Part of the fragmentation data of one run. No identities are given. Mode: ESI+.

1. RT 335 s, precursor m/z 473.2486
{"masses": [95.084,121.098,133.098,135.114,147.115,149.130,161.129,163.145,175.145,181.119,195.135,207.136,215.176,247.164,261.180,275.196,357.272,358.276], "heights": [7,7,5,9,6,9,10,6,9,5,9,7,10,9,6,10,100,36]}

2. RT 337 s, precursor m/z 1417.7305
{"masses": [339.262,340.265,357.273,358.276,359.279,375.283,376.287,473.251,749.558,750.561,767.568,768.571,785.577,786.583,847.524,848.525,865.533,866.537], "heights": [5,1,100,26,3,22,6,3,4,2,8,3,2,1,4,2,5,2]}

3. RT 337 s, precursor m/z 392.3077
{"masses": [95.084,107.082,119.084,121.099,133.098,135.114,145.099,147.113,149.130,159.113,161.129,199.144,201.161,215.175,309.252,310.254,355.255,357.271], "heights": [28,34,31,37,28,40,70,26,49,26,27,40,51,34,99,29,44,100]}

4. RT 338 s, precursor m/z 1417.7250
{"masses": [339.261,340.263,357.272,358.275,359.277,375.282,376.285,397.262,473.247,749.557,750.559,767.567,768.569,785.578,847.521,848.523,865.528,866.533], "heights": [5,1,100,24,3,21,6,2,2,3,2,6,4,2,5,2,5,2]}

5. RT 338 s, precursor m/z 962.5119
{"masses": [123.038,197.075,211.091,339.260,357.272,358.275,359.277,375.280,376.284,392.308,393.311,394.308,397.263,398.267,487.293,490.269,517.208,517.249], "heights": [2,2,2,3,100,28,5,9,3,41,12,2,54,7,2,2,1,2]}

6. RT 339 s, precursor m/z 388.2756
{"masses": [107.084,119.083,121.099,123.079,133.098,145.098,147.113,159.113,161.128,173.130,199.144,201.158,309.249,325.245,326.252,335.228,353.238,355.255], "heights": [24,22,21,27,39,57,100,34,32,26,47,29,31,83,20,31,41,30]}

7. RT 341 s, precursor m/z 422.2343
{"masses": [95.084,97.064,99.042,108.078,123.041,130.062,131.065,138.088,168.099,180.098,181.083,199.119,227.148,255.143,256.146,297.154,298.156,355.257], "heights": [2,2,2,3,3,100,8,7,15,13,2,9,4,54,9,14,3,2]}

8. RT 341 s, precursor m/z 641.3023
{"masses": [123.037,123.079,137.055,180.099,181.081,197.073,209.075,289.147,301.149,302.152,329.143,413.162,429.156,431.172,432.177,516.223,517.224,641.304], "heights": [17,16,13,10,10,12,18,11,100,17,14,17,41,42,14,69,17,14]}

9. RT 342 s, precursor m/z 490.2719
{"masses": [95.085,97.062,109.099,123.040,123.078,135.113,147.113,149.094,161.129,195.134,209.078,215.175,229.190,261.179,321.250,339.264,357.271,358.277], "heights": [7,11,6,8,7,6,7,8,12,11,6,9,6,5,7,9,100,24]}

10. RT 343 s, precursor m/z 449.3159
{"masses": [99.042,121.097,133.099,145.098,157.099,159.112,161.129,185.129,197.126,213.158,239.173,252.179,253.189,353.239,395.285,396.288,413.297,414.298], "heights": [15,13,17,25,14,26,14,16,16,30,15,20,17,20,100,32,67,18]}

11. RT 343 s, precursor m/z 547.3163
{"masses": [113.057,123.078,124.073,134.093,180.098,181.080,181.101,243.143,257.159,258.161,272.144,297.154,298.160,303.163,304.168,422.236,423.238,545.329], "heights": [3,3,9,10,100,3,9,6,26,5,3,14,11,31,5,14,5,4]}

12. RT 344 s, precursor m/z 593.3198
{"masses": [124.073,164.068,180.098,181.101,303.164,304.167,305.169,343.158,344.164,345.169,468.238,469.242], "heights": [6,2,100,12,62,12,1,11,9,2,10,3]}

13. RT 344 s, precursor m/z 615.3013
{"masses": [123.039,146.055,180.099,190.081,197.073,202.079,203.083,209.073,281.157,313.146,314.149,315.149,325.145,326.147,367.154,490.221,491.222,615.301], "heights": [2,6,4,3,2,44,5,2,4,100,17,2,48,10,2,7,2,41]}

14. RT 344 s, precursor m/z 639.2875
{"masses": [180.098,301.148,302.150,329.145,335.127,345.136,346.139,347.129,387.122,388.127,413.162,429.158,430.160,431.171,512.206,516.222,637.279,639.286], "heights": [20,100,17,20,17,88,18,16,28,18,19,79,23,49,18,56,34,44]}

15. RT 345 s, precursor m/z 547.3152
{"masses": [97.063,123.040,123.078,134.094,173.126,179.094,180.098,181.102,193.079,195.094,209.075,255.142,257.162,297.152,298.159,303.167,422.230,545.327], "heights": [9,7,11,10,6,6,100,11,6,8,9,8,22,9,9,18,11,8]}

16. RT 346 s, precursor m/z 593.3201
{"masses": [124.073,180.098,181.101,303.164,304.167,305.177,343.158,344.165,345.172,468.239,469.243,470.254], "heights": [5,100,10,43,7,3,5,4,2,4,1,4]}

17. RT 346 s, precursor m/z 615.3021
{"masses": [146.055,148.070,180.098,202.079,203.082,281.156,303.164,313.145,314.148,315.161,316.165,325.145,326.148,327.160,365.130,367.153,492.235,615.301], "heights": [4,4,14,62,7,4,4,100,14,39,6,46,8,12,2,2,3,5]}

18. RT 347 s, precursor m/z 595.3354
{"masses": [124.073,126.089,166.083,180.098,181.101,182.104,303.164,304.167,305.177,345.174,470.255,471.257], "heights": [4,1,1,100,13,1,33,6,3,3,5,2]}

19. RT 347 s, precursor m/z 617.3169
{"masses": [146.055,148.070,180.098,202.079,203.084,281.155,303.161,313.145,314.149,315.161,316.163,325.145,326.148,327.160,492.236,539.995,615.299,617.316], "heights": [4,6,12,65,7,4,3,100,18,37,7,49,10,10,3,3,7,33]}

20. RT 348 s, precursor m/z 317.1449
{"masses": [97.063,120.080,121.086,123.078,124.075,138.089,149.056,180.097,181.101,204.028,205.029,206.045,207.046,222.039,224.054,240.049,242.065,258.060], "heights": [6,7,10,8,4,5,4,100,13,21,4,21,5,25,15,26,12,7]}

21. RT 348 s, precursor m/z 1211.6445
{"masses": [202.078,303.164,313.145,314.149,315.160,325.146,326.147,327.160,328.158,490.225,492.239,615.300,616.304,617.316,618.320,619.320,620.318,633.281], "heights": [2,1,28,5,8,22,4,4,1,1,2,61,27,100,33,7,2,1]}

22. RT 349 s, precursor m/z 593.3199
{"masses": [124.073,180.098,181.101,303.164,304.167,305.177,343.158,344.165,345.171,468.239,469.243,470.254], "heights": [5,100,11,45,8,2,6,4,2,4,1,3]}

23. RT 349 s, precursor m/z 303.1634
{"masses": [96.078,97.063,106.062,109.063,120.078,121.085,123.080,124.072,133.098,135.113,137.092,138.088,147.113,151.071,169.081,180.097,181.104,189.123], "heights": [7,11,5,6,7,10,7,12,3,3,4,20,4,4,3,100,5,4]}

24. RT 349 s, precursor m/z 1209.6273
{"masses": [180.099,202.080,303.163,313.145,314.148,315.161,316.160,325.146,326.149,327.160,490.213,492.234,615.301,616.303,617.316,618.320,619.331,620.331], "heights": [1,2,2,31,5,10,1,20,3,4,2,1,100,35,94,32,18,5]}

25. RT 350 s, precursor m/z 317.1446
{"masses": [107.081,120.076,121.088,123.076,124.074,138.088,162.088,166.085,180.098,181.100,204.029,206.044,222.038,224.053,240.050,242.064,243.070,258.057], "heights": [5,6,9,5,12,10,6,5,100,9,19,24,15,14,16,16,4,4]}

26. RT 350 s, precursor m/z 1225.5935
{"masses": [180.099,347.122,365.131,454.193,508.201,509.202,510.217,615.300,617.320,631.266,632.271,633.283,634.289,635.296,636.303,637.286,1223.580,1225.595], "heights": [5,7,6,8,19,6,13,6,6,67,18,100,28,29,9,7,5,21]}

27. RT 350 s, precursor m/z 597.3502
{"masses": [124.073,126.088,180.098,181.101,182.103,303.164,304.167,305.178,345.174,470.254], "heights": [1,2,100,13,1,12,3,5,1,2]}

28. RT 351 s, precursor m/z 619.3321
{"masses": [148.070,180.098,202.079,203.083,283.172,313.146,314.149,315.161,316.164,325.145,326.147,327.160,328.164,367.147,477.978,539.993,617.315,619.332], "heights": [12,11,71,8,2,23,5,100,17,12,3,29,4,3,2,5,9,20]}

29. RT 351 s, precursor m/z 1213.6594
{"masses": [180.099,202.079,305.178,313.145,314.148,315.161,316.165,325.144,327.161,328.166,615.299,616.306,617.316,618.318,619.332,620.336,621.339,622.339], "heights": [1,6,1,9,2,36,5,8,17,2,13,4,52,20,100,33,7,1]}

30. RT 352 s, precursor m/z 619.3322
{"masses": [148.070,180.098,202.079,203.083,313.144,314.148,315.161,316.163,325.145,327.161,328.160,393.961,475.980,477.977,539.994,558.004,617.319,619.332], "heights": [9,8,68,7,34,6,100,19,17,26,5,5,4,11,25,8,12,16]}

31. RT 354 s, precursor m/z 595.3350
{"masses": [124.073,126.089,180.098,181.101,303.164,304.167,305.179,344.165,345.172,470.255], "heights": [2,1,100,10,20,4,4,1,1,2]}

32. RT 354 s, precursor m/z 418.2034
{"masses": [123.078,130.062,131.065,152.067,159.115,188.103,229.128,230.134,243.141,261.153,271.138,273.154,285.117,289.148,290.152,301.148,302.151,415.263], "heights": [2,100,9,5,2,2,27,3,2,2,3,5,4,76,12,28,8,4]}

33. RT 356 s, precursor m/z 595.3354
{"masses": [124.073,126.088,180.098,181.101,303.163,304.167,305.179,343.158,344.164,345.172,468.240,470.255], "heights": [2,1,100,10,22,4,5,2,2,1,1,2]}

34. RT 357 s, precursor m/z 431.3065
{"masses": [133.062,145.099,147.114,159.114,161.131,197.128,199.144,213.159,227.175,241.186,255.206,286.186,367.293,393.268,411.281,413.295,414.303,429.289], "heights": [27,21,15,22,15,12,15,16,13,13,16,23,16,13,21,100,20,25]}

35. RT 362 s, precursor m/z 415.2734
{"masses": [95.084,107.084,121.098,123.038,133.099,135.114,145.099,147.114,149.129,159.113,161.129,173.128,211.143,281.222,357.271,381.308,413.259,415.276], "heights": [24,21,23,21,23,29,27,30,18,23,28,22,20,22,57,42,100,81]}

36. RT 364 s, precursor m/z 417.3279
{"masses": [109.099,119.083,121.098,123.039,133.099,135.114,147.114,149.130,159.114,161.129,173.130,175.143,215.175,339.260,357.273,358.274,381.310,415.275], "heights": [33,27,42,25,28,50,62,23,39,32,27,26,28,25,100,46,23,55]}

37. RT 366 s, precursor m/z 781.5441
{"masses": [145.098,215.175,245.149,309.251,310.255,319.236,327.262,337.246,338.249,355.256,356.259,357.263,373.266,374.269,375.272,391.276,392.279,393.282], "heights": [3,3,2,52,13,3,3,20,5,80,22,3,100,28,4,44,12,2]}

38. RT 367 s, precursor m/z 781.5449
{"masses": [145.098,215.175,245.149,309.252,310.255,319.236,327.262,337.246,338.249,355.256,356.259,357.262,373.266,374.269,375.272,391.276,392.279,393.282], "heights": [3,3,3,58,15,3,3,21,6,88,24,3,100,29,4,40,11,2]}

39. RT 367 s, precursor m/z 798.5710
{"masses": [309.251,310.254,337.246,355.256,356.259,373.266,374.269,375.273,391.276,392.280,393.281,401.244,410.249,413.258,414.261,431.267,605.383,605.885], "heights": [18,4,8,39,10,83,24,3,100,27,4,4,5,99,8,3,9,7]}

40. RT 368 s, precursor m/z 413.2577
{"masses": [119.082,133.099,145.099,147.114,161.128,209.074,309.252,310.259,355.256,357.268,392.241,392.739,411.242,413.258], "heights": [1,1,1,1,1,1,1,1,1,1,1,1,24,100]}

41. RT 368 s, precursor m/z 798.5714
{"masses": [309.252,325.247,337.246,355.257,356.259,371.251,372.254,373.266,374.269,389.261,390.264,391.276,392.280,406.287,411.242,412.246,413.258,414.261], "heights": [10,5,4,22,5,29,10,46,14,21,7,57,16,7,100,21,98,14]}

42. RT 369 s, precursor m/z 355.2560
{"masses": [107.084,133.098,135.115,145.098,147.114,149.130,157.099,159.113,161.130,185.128,199.144,201.159,211.144,213.160,215.175,309.251,310.255,355.254], "heights": [15,13,11,86,20,29,13,15,16,11,32,14,10,22,14,100,15,29]}

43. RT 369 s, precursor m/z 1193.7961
{"masses": [371.256,391.279,411.242,412.243,413.258,414.260,415.264,431.273,432.268,454.294,801.510,802.506,803.522,804.526,805.527], "heights": [2,1,27,7,100,26,4,4,2,1,7,4,14,6,2]}

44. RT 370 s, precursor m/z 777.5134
{"masses": [147.114,307.236,309.252,325.246,326.250,335.231,337.245,353.241,354.244,355.256,356.260,371.251,372.254,373.264,374.269,389.261,390.264,391.275], "heights": [2,2,7,37,10,4,3,16,5,11,2,100,29,15,3,15,4,5]}

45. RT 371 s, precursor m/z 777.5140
{"masses": [147.114,309.251,310.254,325.246,326.250,335.229,337.246,353.240,354.243,355.256,356.260,371.251,372.254,373.266,374.269,389.260,390.263,391.276], "heights": [3,18,5,43,10,5,7,17,4,28,7,100,28,34,8,13,4,12]}

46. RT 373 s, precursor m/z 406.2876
{"masses": [145.098,147.114,177.088,199.144,213.159,215.176,307.236,309.250,310.255,325.246,326.250,335.231,337.247,353.241,355.256,371.250,372.256,373.264], "heights": [27,38,9,17,16,11,18,41,10,100,28,17,13,31,39,58,13,12]}

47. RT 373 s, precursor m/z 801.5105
{"masses": [309.250,355.257,356.261,372.251,373.265,374.268,391.276,392.279,393.282,411.242,412.247,413.173,413.258,414.261,415.264,429.252,431.268,437.185], "heights": [3,5,2,1,11,3,11,4,1,100,26,2,88,21,3,2,3,1]}

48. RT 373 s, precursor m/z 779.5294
{"masses": [309.252,310.255,325.246,326.251,337.247,338.249,353.241,355.256,356.260,357.266,371.251,372.254,373.266,374.270,389.261,390.264,391.277,392.279], "heights": [36,10,21,6,17,4,11,94,24,3,66,19,100,27,10,4,32,7]}

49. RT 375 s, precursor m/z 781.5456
{"masses": [215.176,309.252,310.255,325.246,326.253,337.246,338.249,353.241,355.257,356.260,357.266,371.250,372.253,373.266,374.270,389.262,391.276,392.279], "heights": [4,45,13,16,9,18,7,10,91,23,5,48,15,100,27,8,41,10]}

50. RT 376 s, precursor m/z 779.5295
{"masses": [123.079,181.083,209.073,255.116,309.251,310.254,325.247,326.249,337.246,353.239,355.257,356.259,371.250,372.255,373.266,374.269,389.261,391.276], "heights": [7,7,8,7,34,6,37,11,14,18,54,11,100,32,53,22,12,25]}

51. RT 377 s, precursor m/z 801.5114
{"masses": [123.039,137.053,181.078,195.096,197.076,209.075,237.105,253.101,255.114,373.267,391.275,411.243,412.246,413.169,413.258,414.262,415.186,429.250], "heights": [5,2,2,3,3,2,2,2,2,4,4,100,27,4,39,10,3,2]}

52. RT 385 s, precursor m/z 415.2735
{"masses": [109.099,133.099,135.114,147.114,149.129,161.129,175.144,187.145,201.159,215.177,221.148,247.166,275.193,357.271,358.277,395.218,413.259,415.274], "heights": [5,5,7,7,5,9,4,4,5,6,5,6,5,32,8,5,23,100]}

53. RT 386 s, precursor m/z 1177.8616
{"masses": [339.262,340.265,355.256,357.272,358.275,359.279,373.267,375.282,376.285,393.292,767.567,768.571,783.560,784.564,785.576,786.580,787.584], "heights": [6,1,2,100,26,4,3,17,4,2,3,1,2,1,12,7,2]}

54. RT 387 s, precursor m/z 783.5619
{"masses": [195.135,215.175,221.150,243.206,247.165,321.252,337.247,338.250,339.261,340.265,355.257,356.260,357.272,358.276,359.279,373.267,374.270,375.280], "heights": [3,3,2,2,2,3,17,5,9,2,54,15,100,26,3,27,7,4]}

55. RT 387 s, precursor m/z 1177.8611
{"masses": [195.134,339.262,340.266,355.257,356.259,357.272,358.276,359.280,373.267,374.270,375.282,376.285,393.293,767.567,783.561,784.567,785.577,786.582], "heights": [1,6,1,7,2,100,27,4,9,3,16,4,2,2,3,2,9,4]}

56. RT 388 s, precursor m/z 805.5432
{"masses": [355.255,357.272,358.277,410.250,413.176,413.258,414.262,415.187,415.273,416.276,433.284], "heights": [1,4,2,1,1,100,26,1,17,4,2]}

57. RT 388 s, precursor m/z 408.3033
{"masses": [107.083,135.115,147.115,159.114,161.129,201.159,211.145,213.160,215.176,247.164,285.217,319.236,337.247,338.250,355.256,356.259,357.271,373.267], "heights": [9,9,9,9,9,8,9,10,9,11,8,20,67,14,100,24,34,16]}

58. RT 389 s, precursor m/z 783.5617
{"masses": [161.129,195.134,215.176,221.149,247.164,261.180,337.247,338.249,339.262,340.264,355.257,356.260,357.272,358.275,359.279,373.267,374.270,375.282], "heights": [2,3,3,3,2,2,10,3,8,3,30,8,100,25,3,17,5,4]}

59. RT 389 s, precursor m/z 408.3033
{"masses": [121.099,123.077,135.114,147.114,159.115,161.127,211.141,213.159,215.175,229.154,247.165,319.236,337.248,338.251,355.257,356.261,357.272,373.265], "heights": [10,12,16,10,12,16,14,16,10,10,8,17,60,13,100,21,59,16]}

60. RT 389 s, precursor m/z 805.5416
{"masses": [123.039,123.079,137.054,197.077,207.096,209.075,237.108,283.109,357.271,411.158,413.176,413.259,414.263,415.186,415.274,416.278,433.282,434.290], "heights": [3,2,2,2,2,3,3,2,7,3,2,100,23,5,39,7,4,2]}

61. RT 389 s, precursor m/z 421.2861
{"masses": [97.063,109.098,121.100,123.039,123.079,145.100,151.072,152.076,159.113,163.073,177.088,178.092,191.103,192.107,205.120,206.123,237.102,419.270], "heights": [5,5,5,7,9,7,100,10,4,4,23,5,75,9,37,6,4,5]}

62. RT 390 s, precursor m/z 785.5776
{"masses": [195.133,209.076,215.174,221.150,247.165,261.179,275.196,321.252,337.248,339.260,355.257,356.260,357.273,358.276,359.278,373.268,374.272,375.284], "heights": [3,2,2,3,3,2,2,3,4,9,15,5,100,27,4,9,3,3]}

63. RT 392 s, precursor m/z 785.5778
{"masses": [137.054,195.133,215.176,229.192,243.206,247.164,321.251,337.249,339.262,340.261,355.258,356.261,357.273,358.275,359.279,373.268,374.267,375.283], "heights": [2,2,4,2,2,3,3,2,9,3,11,4,100,29,4,7,2,3]}

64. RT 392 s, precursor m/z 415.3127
{"masses": [109.100,119.083,123.040,133.100,145.097,147.114,159.114,187.144,199.145,209.074,213.160,227.176,241.191,355.258,397.304,398.307,413.260,413.296], "heights": [19,22,23,17,33,18,26,15,16,14,33,19,21,17,100,24,80,24]}

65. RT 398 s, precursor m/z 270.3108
{"masses": [85.101,95.049,97.065,102.127,107.083,109.063,111.042,119.083,121.099,123.079,139.071,149.095,153.089,157.011,184.204,186.218,187.221,270.311], "heights": [1,1,1,3,1,1,1,1,1,3,1,1,1,1,2,32,5,100]}

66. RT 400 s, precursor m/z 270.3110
{"masses": [85.100,91.054,102.126,105.069,107.084,109.063,111.044,119.084,121.099,123.078,125.055,135.078,137.096,169.086,184.202,186.218,187.223,270.311], "heights": [1,1,3,2,1,1,1,1,1,1,1,1,1,1,3,36,3,100]}

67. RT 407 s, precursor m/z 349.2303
{"masses": [95.087,105.068,109.100,122.071,123.078,137.094,149.090,157.013,165.089,166.092,193.080,225.149,235.091,237.111,291.149,293.131,347.170,349.228], "heights": [2,2,2,3,3,13,2,2,100,10,2,2,1,1,2,2,3,4]}

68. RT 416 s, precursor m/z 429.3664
{"masses": [95.085,109.063,121.099,123.039,123.080,137.055,138.064,147.115,149.093,150.096,165.091,175.109,181.081,189.125,197.076,203.141,283.115,427.280], "heights": [9,7,10,11,7,7,6,6,100,13,6,6,6,50,7,9,6,5]}

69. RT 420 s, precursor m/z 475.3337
{"masses": [95.083,97.063,121.100,123.041,123.079,125.059,137.054,137.093,149.093,151.074,157.016,165.088,169.081,177.124,181.083,195.096,197.075,205.122], "heights": [14,12,16,28,19,17,12,12,10,9,17,100,9,9,16,9,16,20]}

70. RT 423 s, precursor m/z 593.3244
{"masses": [123.040,180.099,181.103,273.156,299.135,301.150,302.153,303.155,305.179], "heights": [1,38,4,1,2,100,21,2,2]}

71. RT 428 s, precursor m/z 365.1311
{"masses": [95.084,99.045,105.033,107.083,109.102,123.079,123.114,137.057,137.091,147.113,149.129,159.114,175.145,177.091,211.147,305.132,307.153,365.131], "heights": [9,6,6,12,10,7,6,9,6,9,7,6,6,10,6,7,6,100]}

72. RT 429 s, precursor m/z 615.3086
{"masses": [123.041,137.055,148.071,181.081,195.097,197.074,202.081,203.084,311.133,313.149,315.163,316.167,323.139,325.149,327.163,365.130,613.300,615.308], "heights": [7,8,18,5,6,5,91,10,11,19,100,26,6,11,34,5,7,20]}

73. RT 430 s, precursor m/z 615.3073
{"masses": [123.038,123.079,148.072,181.080,195.097,202.081,203.084,311.135,313.150,315.165,316.167,325.149,327.164,328.167,329.155,365.134,613.293,615.302], "heights": [10,9,15,10,9,80,9,17,25,100,14,15,45,11,9,9,11,17]}

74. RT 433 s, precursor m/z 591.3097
{"masses": [124.074,180.100,181.103,273.157,299.135,301.151,302.154,303.165,304.168,466.227,467.231], "heights": [2,37,4,2,2,100,19,16,3,8,2]}

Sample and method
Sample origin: Homo sapiens
Acquired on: maXis
Run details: method: C18 RP-UHPLC, positive ESI, Bruker maXis Impact HD; extract: 90% ethanol, resuspended in 50% methanol; material: feces (swab extract)
Project: feeding study
Tags: human, fecal, swab wash test
MassIVE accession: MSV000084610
